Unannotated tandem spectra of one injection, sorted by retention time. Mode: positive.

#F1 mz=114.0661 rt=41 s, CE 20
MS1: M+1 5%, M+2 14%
strong (>30%): 114.067 70.065

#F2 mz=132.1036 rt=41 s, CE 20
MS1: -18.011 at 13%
strong (>30%): 86.096
medium (5-30%): 89.072

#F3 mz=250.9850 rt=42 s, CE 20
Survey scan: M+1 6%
strong (>30%): 223.975 241.985 196.964 250.986

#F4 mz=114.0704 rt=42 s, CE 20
strong (>30%): 70.065

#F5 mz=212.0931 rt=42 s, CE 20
strong (>30%): 212.094

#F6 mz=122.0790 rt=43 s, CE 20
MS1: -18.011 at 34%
strong (>30%): 122.096

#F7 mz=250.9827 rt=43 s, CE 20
strong (>30%): 241.985 223.975 196.963

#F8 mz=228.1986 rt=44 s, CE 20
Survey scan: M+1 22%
strong (>30%): 95.086 81.069 83.085

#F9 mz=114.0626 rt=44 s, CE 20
strong (>30%): 114.066 70.065

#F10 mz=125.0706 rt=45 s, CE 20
strong (>30%): 125.072

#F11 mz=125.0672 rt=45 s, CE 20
strong (>30%): 125.070

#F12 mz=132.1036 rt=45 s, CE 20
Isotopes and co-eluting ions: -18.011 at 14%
strong (>30%): 86.096

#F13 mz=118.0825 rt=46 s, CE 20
strong (>30%): 72.080

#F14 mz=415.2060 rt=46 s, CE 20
strong (>30%): 119.085 135.080

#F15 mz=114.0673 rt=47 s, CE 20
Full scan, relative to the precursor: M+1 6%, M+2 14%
strong (>30%): 114.066 70.065

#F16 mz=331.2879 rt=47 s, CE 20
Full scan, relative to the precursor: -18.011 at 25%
strong (>30%): 91.055 149.022

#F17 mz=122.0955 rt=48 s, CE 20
strong (>30%): 122.095

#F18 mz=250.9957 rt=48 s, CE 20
strong (>30%): 223.976 241.987 196.964

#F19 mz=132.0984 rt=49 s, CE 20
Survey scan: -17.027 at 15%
strong (>30%): 86.096

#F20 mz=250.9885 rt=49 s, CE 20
strong (>30%): 223.975 241.987 196.964 250.986

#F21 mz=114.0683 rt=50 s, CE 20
strong (>30%): 70.065 114.066

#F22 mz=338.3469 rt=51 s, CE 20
strong (>30%): 90.055

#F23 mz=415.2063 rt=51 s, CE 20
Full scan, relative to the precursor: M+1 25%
strong (>30%): 119.085

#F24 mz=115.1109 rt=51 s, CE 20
strong (>30%): 72.081 70.065

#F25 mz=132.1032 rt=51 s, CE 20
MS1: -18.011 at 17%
strong (>30%): 86.096
medium (5-30%): 89.071

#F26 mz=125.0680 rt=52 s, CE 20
strong (>30%): 125.070

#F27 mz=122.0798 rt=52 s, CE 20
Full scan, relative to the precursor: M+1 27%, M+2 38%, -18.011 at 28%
strong (>30%): 122.096

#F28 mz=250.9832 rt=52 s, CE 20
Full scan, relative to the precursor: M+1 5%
strong (>30%): 241.986 223.976 250.986 196.964

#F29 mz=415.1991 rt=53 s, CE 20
strong (>30%): 119.085
medium (5-30%): 135.080

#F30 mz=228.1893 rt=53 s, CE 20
strong (>30%): 95.085 83.086

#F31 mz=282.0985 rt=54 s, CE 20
strong (>30%): 282.101 73.029 115.040

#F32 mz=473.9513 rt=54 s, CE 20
strong (>30%): 473.958

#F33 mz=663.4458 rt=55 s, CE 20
strong (>30%): 663.448

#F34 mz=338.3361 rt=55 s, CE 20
strong (>30%): 90.055

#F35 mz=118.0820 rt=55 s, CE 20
strong (>30%): 72.081

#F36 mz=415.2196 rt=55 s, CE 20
strong (>30%): 119.085
medium (5-30%): 135.079

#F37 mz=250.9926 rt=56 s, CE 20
strong (>30%): 223.975 196.965 241.986

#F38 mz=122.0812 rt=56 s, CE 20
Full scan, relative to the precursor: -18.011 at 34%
strong (>30%): 122.096

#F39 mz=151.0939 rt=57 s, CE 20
strong (>30%): 95.060

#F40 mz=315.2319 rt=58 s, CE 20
strong (>30%): 91.054 315.235
medium (5-30%): 149.022

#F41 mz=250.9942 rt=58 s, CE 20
strong (>30%): 223.975 241.986 196.964

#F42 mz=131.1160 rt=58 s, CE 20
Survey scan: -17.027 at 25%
strong (>30%): 86.096

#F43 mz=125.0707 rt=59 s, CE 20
strong (>30%): 125.071

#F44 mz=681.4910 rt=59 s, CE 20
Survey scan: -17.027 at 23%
strong (>30%): 663.455 664.459
medium (5-30%): 607.390 665.464 608.395

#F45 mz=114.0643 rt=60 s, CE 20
strong (>30%): 114.066 70.065

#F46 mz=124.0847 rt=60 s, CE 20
strong (>30%): 122.097

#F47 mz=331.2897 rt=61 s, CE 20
strong (>30%): 91.054

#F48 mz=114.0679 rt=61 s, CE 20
strong (>30%): 114.066 70.065

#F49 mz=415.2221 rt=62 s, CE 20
strong (>30%): 119.086

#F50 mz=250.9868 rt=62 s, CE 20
strong (>30%): 223.975 241.986 250.986 196.964

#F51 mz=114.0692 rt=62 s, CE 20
strong (>30%): 114.066 70.065

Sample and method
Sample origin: Homo sapiens
MS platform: Bruker Impact II QqTOF
Method: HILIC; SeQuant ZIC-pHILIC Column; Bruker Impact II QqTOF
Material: serum
Clinical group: compensated NAFLD-related cirrhosis
Sample: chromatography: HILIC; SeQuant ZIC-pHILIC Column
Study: Cirrhosis-related metabolomics study
